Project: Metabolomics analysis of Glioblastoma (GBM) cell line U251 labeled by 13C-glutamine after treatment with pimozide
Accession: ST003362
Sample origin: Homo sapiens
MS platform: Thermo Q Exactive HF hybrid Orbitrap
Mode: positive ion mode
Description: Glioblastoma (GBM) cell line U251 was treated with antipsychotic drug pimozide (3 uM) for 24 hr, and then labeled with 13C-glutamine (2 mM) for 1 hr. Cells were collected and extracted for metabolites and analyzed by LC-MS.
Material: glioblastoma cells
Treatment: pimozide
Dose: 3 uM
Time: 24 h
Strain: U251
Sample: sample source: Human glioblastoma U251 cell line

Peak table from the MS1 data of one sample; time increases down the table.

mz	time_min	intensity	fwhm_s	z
243.206	4.56	2.1e5	3	-
809.583	4.57	2.2e5	6	-
811.598	4.57	1.7e5	3	-
180.015	4.58	1.7e5	6	-
214.987	4.58	1.6e5	12	-
746.600	4.58	1.8e5	3	-
220.081	4.58	2.2e5	6	-
784.580	4.60	7.1e5	4	1
756.548	4.60	6.7e5	3	1
782.564	4.60	5.9e5	5	1
780.548	4.60	3.0e5	4	1
718.574	4.60	2.8e5	3	1
728.519	4.60	2.6e5	3	-
772.578	4.60	2.2e5	4	1
398.238	4.60	2.3e5	14	-
472.274	4.60	1.9e5	12	-
731.538	4.61	4.8e5	4	-
336.201	4.61	4.1e5	47	-
135.003	4.61	1.8e5	4	-
354.212	4.62	2.3e5	15	-
156.065	4.62	1.9e5	4	-
484.274	4.62	1.8e5	13	-
84.081	4.62	4.3e5	24	-
426.233	4.62	3.2e5	14	-
754.531	4.62	2.8e5	3	1
746.558	4.62	2.8e5	2	1
410.238	4.62	2.5e5	17	-
730.535	4.62	1.1e6	3	-
304.175	4.63	1.7e5	14	-
203.048	4.63	2.5e5	3	-
705.522	4.64	2.6e5	3	-
704.519	4.64	5.8e5	3	-
488.270	4.65	4.3e5	9	1
706.534	4.65	9.2e5	3	1
493.229	4.65	2.9e5	6	-
124.087	4.66	6.5e5	21	-
128.070	4.66	4.9e5	6	-
678.503	4.66	2.4e5	2	-
505.229	4.66	1.9e5	5	-
100.076	4.66	3.9e5	7	-
111.044	4.66	2.7e5	6	-
120.102	4.66	1.6e5	11	-
168.063	4.67	6.4e5	5	-
509.199	4.67	2.0e5	6	1
285.130	4.67	2.2e5	11	-
146.081	4.67	4.7e5	6	-
246.152	4.68	3.2e5	4	-
500.270	4.68	3.1e5	8	1
403.194	4.68	2.3e5	15	-
287.089	4.68	1.8e5	9	-
271.115	4.68	3.1e5	27	-
385.183	4.68	1.7e5	8	-
345.151	4.68	3.8e5	36	-
283.115	4.68	2.0e5	11	-
101.071	4.70	2.6e5	12	-
551.268	4.71	1.7e5	8	-
625.302	4.72	2.5e5	2	-
305.097	4.72	2.4e5	13	-
290.159	4.72	2.6e5	17	-
576.323	4.72	2.1e5	2	1
396.222	4.72	1.9e5	13	-
546.313	4.72	1.8e5	4	1
125.071	4.72	7.8e5	8	-
567.262	4.72	4.8e5	1	1
579.261	4.72	2.6e5	1	-
583.235	4.72	2.2e5	1	1
322.185	4.72	2.1e5	74	-
169.086	4.72	4.5e5	22	-
562.305	4.73	1.4e6	1	1
574.305	4.73	8.9e5	1	-
340.196	4.73	3.7e5	15	-
620.347	4.73	3.6e5	2	1
632.347	4.73	2.9e5	2	1
109.065	4.73	2.3e5	13	-
650.436	4.73	2.2e5	1	1
492.322	4.73	1.8e5	1	-
586.303	4.73	1.7e5	1	-
558.311	4.73	1.7e5	6	-
123.080	4.73	9.8e5	93	-
414.233	4.73	3.9e5	14	1
641.296	4.73	3.4e5	1	1
139.075	4.73	2.8e5	14	-
699.336	4.73	2.7e5	1	1
125.060	4.73	2.3e5	6	-
90.055	4.73	2.0e5	2	-
491.251	4.73	2.0e5	1	-
343.294	4.73	1.9e5	2	-
588.322	4.73	1.8e5	2	-
165.091	4.73	1.7e5	9	-
692.364	4.73	1.7e5	1	-
708.400	4.73	1.7e5	1	-
179.106	4.73	1.6e5	10	-
694.382	4.73	5.5e5	1	1
115.075	4.73	4.4e5	7	-
132.065	4.73	4.0e5	2	-
706.383	4.73	3.9e5	1	1
141.091	4.73	2.8e5	15	-
594.333	4.73	2.3e5	1	1
171.101	4.73	2.1e5	13	-
662.358	4.73	1.9e5	1	-
